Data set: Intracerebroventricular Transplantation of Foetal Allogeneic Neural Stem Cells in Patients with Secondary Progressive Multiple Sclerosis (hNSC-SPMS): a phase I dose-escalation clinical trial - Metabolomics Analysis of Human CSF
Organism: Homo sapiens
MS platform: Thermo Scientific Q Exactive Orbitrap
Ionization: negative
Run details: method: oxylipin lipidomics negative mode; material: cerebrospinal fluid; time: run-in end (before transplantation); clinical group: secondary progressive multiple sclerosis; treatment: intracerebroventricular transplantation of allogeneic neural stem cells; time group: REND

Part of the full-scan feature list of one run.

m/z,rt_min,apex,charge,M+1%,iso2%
180.0772,0.95,7.0e4,-,-,-
238.9317,0.95,5.1e4,-,-,-
126.8799,0.95,4.9e4,-,-,-
219.0884,0.95,4.9e4,-,-,-
120.0191,0.95,3.7e4,-,-,-
128.8770,0.95,3.6e4,-,-,-
325.8879,0.95,3.4e4,-,-,-
198.0781,0.95,3.4e4,-,-,-
196.0618,0.95,2.9e4,-,-,-
181.0723,0.95,2.8e4,-,-,-
177.0108,0.95,2.8e4,-,-,-
189.8538,0.95,2.3e4,-,-,-
143.9505,0.95,2.3e4,-,-,-
290.9402,0.96,4.2e4,-,-,-
131.8752,0.96,4.0e4,-,-,-
181.0612,0.96,2.5e4,-,-,-
263.1153,0.96,2.3e4,-,-,-
189.9564,0.96,5.7e4,-,-,-
137.0234,0.96,2.6e4,-,-,-
155.9505,0.97,2.5e4,-,-,-
363.8807,0.98,2.9e4,-,-,-
360.9744,0.98,2.9e4,-,-,-
233.9466,0.98,2.8e4,-,-,-
245.9468,0.98,9.7e4,-,-,-
225.9154,0.98,6.2e4,-,-,-
200.9486,0.98,3.6e4,-,-,-
287.9417,0.98,3.6e4,-,-,-
587.9786,0.98,3.4e4,-,-,-
151.0696,0.98,2.6e4,-,-,-
137.8913,0.98,2.5e4,-,-,-
267.9290,0.99,1.0e5,-,-,-
166.9235,0.99,3.9e4,-,-,-
148.9488,0.99,3.1e4,-,-,-
242.0554,0.99,2.6e4,-,-,-
585.9815,1.00,3.5e4,-,-,-
306.9193,1.00,3.3e4,-,-,-
154.0500,1.00,3.2e4,-,-,-
280.9894,1.00,8.1e4,-,-,-
291.8853,1.00,7.2e4,-,-,-
183.8972,1.00,5.3e4,-,-,-
237.0992,1.00,2.2e4,-,-,-
167.0194,1.01,1.6e5,-,-,-
335.9166,1.01,6.2e4,-,-,-
293.8826,1.01,4.6e4,-,-,-
213.0489,1.01,3.8e4,-,-,-
213.0253,1.01,3.8e4,-,-,-
254.9265,1.01,3.6e4,-,-,-
312.9273,1.01,2.7e4,-,-,-
189.8539,1.01,2.6e4,-,-,-
316.0752,1.01,2.1e4,-,-,-
223.1085,1.01,1.9e4,-,-,-
261.9419,1.02,2.5e5,-,-,-
172.0972,1.02,1.3e5,-,-,-
248.9605,1.02,8.8e4,-,-,-
136.8935,1.02,5.9e4,-,-,-
139.9070,1.02,4.9e4,-,-,-
150.9879,1.02,3.5e4,-,-,-
379.9063,1.02,3.4e4,-,-,-
156.9584,1.02,3.4e4,-,-,-
411.9589,1.02,2.8e4,-,-,-
316.9481,1.02,4.6e4,-,-,-
197.9018,1.02,2.5e4,-,-,-
141.0547,1.02,2.2e4,-,-,-
180.8989,1.03,5.9e4,-,-,-
136.9313,1.03,3.3e4,-,-,-
341.9082,1.03,2.5e4,-,-,-
447.0643,1.03,2.0e4,-,-,-
394.8907,1.03,2.0e4,-,-,-
132.0444,1.03,1.9e4,-,-,-
357.9243,1.04,7.1e4,-,-,-
251.1151,1.04,2.2e4,-,-,-
136.9088,1.04,4.8e4,-,-,-
521.0828,1.04,2.3e4,-,-,-
139.0158,1.04,2.3e4,-,-,-
396.8912,1.04,2.1e4,-,-,-
164.9265,1.05,1.3e5,-,-,-
168.0659,1.05,2.4e4,-,-,-
116.0341,1.05,2.0e4,-,-,-
170.0814,1.06,2.0e4,-,-,-
199.1083,1.06,2.0e4,-,-,-
260.9165,1.06,1.9e4,-,-,-
158.0814,1.06,5.6e4,-,-,-
122.0236,1.06,2.3e4,-,-,-
131.0432,1.06,2.2e4,-,-,-
144.0446,1.06,2.1e4,-,-,-
186.9289,1.07,5.1e4,-,-,-
307.9476,1.07,4.7e4,-,-,-
397.8888,1.07,3.6e4,-,-,-
238.1197,1.07,2.4e4,-,-,-
125.0597,1.08,3.6e4,-,-,-
365.8883,1.08,2.3e4,-,-,-
122.0599,1.08,2.1e4,-,-,-
121.0589,1.08,2.2e4,-,-,-
118.9315,1.08,1.9e4,-,-,-
175.0136,1.09,1.4e5,-,-,-
149.0710,1.09,1.4e5,-,-,-
229.0689,1.09,9.4e4,-,-,-
177.0107,1.09,4.4e4,-,-,-
170.0927,1.09,4.4e4,-,-,-
206.9512,1.09,3.4e4,-,-,-
237.0144,1.09,2.9e4,-,-,-
155.9505,1.09,2.3e4,-,-,-
228.0889,1.09,2.3e4,-,-,-
286.9696,1.09,2.2e4,-,-,-
185.0425,1.10,1.9e5,-,-,-
254.1004,1.10,3.9e4,-,-,-
383.9763,1.10,3.6e4,-,-,-
209.9496,1.10,3.3e4,-,-,-
216.9802,1.10,3.2e4,-,-,-
257.1015,1.10,2.9e4,-,-,-
243.0847,1.10,2.8e4,-,-,-
361.9946,1.10,2.6e4,-,-,-
132.0656,1.10,2.0e4,-,-,-
241.0845,1.10,7.5e4,-,-,-
247.0137,1.10,5.0e4,-,-,-
175.9881,1.10,2.7e4,-,-,-
195.0882,1.10,2.3e4,-,-,-
273.1358,1.11,2.4e4,-,-,-
125.0960,1.11,2.0e4,-,-,-
114.0741,1.11,2.0e4,-,-,-
125.8986,1.11,2.0e4,-,-,-
212.0936,1.11,2.0e4,-,-,-
198.9358,1.11,1.9e4,-,-,-
194.9732,1.12,5.2e4,-,-,-
169.0862,1.12,2.3e4,-,-,-
238.1196,1.13,2.4e4,-,-,-
256.1205,1.13,2.3e4,-,-,-
258.1360,1.13,2.3e4,-,-,-
158.0351,1.13,2.1e4,-,-,-
327.9226,1.13,1.8e4,-,-,-
247.1200,1.14,5.6e4,-,-,-
137.0234,1.14,2.9e4,-,-,-
237.0992,1.14,2.2e4,-,-,-
196.0723,1.14,2.2e4,-,-,-
150.0119,1.14,2.2e4,-,-,-
172.9905,1.14,1.0e5,-,-,-
150.0550,1.14,2.8e4,-,-,-
242.1045,1.14,2.4e4,-,-,-
188.0925,1.14,2.2e4,-,-,-
162.0480,1.14,2.2e4,-,-,-
263.1039,1.15,7.0e4,-,-,-
232.1090,1.15,3.1e4,-,-,-
191.0567,1.15,2.5e4,-,-,-
274.1314,1.15,2.2e4,-,-,-
175.0869,1.16,2.7e4,-,-,-
204.0887,1.16,2.7e4,-,-,-
214.0733,1.16,2.1e4,-,-,-
155.0705,1.16,1.9e4,-,-,-
171.9460,1.16,1.9e4,-,-,-
189.8630,1.16,1.9e4,-,-,-
199.1082,1.16,1.8e4,-,-,-
244.9975,1.17,3.8e4,-,-,-
140.0581,1.17,3.1e4,-,-,-
156.0769,1.17,2.2e4,-,-,-
180.1135,1.17,2.1e4,-,-,-
164.9562,1.18,5.4e4,-,-,-
232.1201,1.18,2.5e4,-,-,-
241.1093,1.18,2.2e4,-,-,-
260.1154,1.18,2.1e4,-,-,-
173.0812,1.19,1.4e5,-,-,-
195.0630,1.19,3.7e4,-,-,-
263.1516,1.20,2.3e4,-,-,-
200.0825,1.20,2.1e4,-,-,-
107.0601,1.20,2.0e4,-,-,-
129.0295,1.20,2.1e4,-,-,-
164.0708,1.20,2.0e4,-,-,-
196.8846,1.20,2.0e4,-,-,-
114.9350,1.21,4.0e4,-,-,-
188.9486,1.21,3.6e4,-,-,-
226.9658,1.21,2.1e4,-,-,-
123.9453,1.21,1.9e4,-,-,-
225.0074,1.22,2.2e5,-,-,-
143.0452,1.22,9.5e4,-,-,-
226.0067,1.22,2.9e4,-,-,-
227.0037,1.22,2.4e4,-,-,-
176.9978,1.22,1.9e4,-,-,-
229.1442,1.22,1.9e4,-,-,-
258.9161,1.22,1.8e4,-,-,-
329.9014,1.23,4.1e4,-,-,-
187.1333,1.23,2.4e4,-,-,-
197.0425,1.24,6.4e4,-,-,-
261.9143,1.24,4.5e4,-,-,-
584.1386,1.24,2.2e4,-,-,-
396.8911,1.24,2.0e4,-,-,-
254.9170,1.24,1.9e4,-,-,-
187.0137,1.24,3.4e4,-,-,-
297.9009,1.24,2.8e4,-,-,-
155.0705,1.24,1.9e4,-,-,-
339.9196,1.25,4.0e4,-,-,-
241.1193,1.25,3.5e4,-,-,-
152.0707,1.25,2.8e4,-,-,-
241.0695,1.25,2.8e4,-,-,-
116.0341,1.25,2.2e4,-,-,-
259.0138,1.25,1.9e4,-,-,-
105.0445,1.26,7.5e4,-,-,-
152.9776,1.26,5.4e4,-,-,-
192.1137,1.26,4.1e4,-,-,-
199.1083,1.26,2.3e4,-,-,-
258.1359,1.26,1.8e4,-,-,-
250.1560,1.27,1.8e4,-,-,-
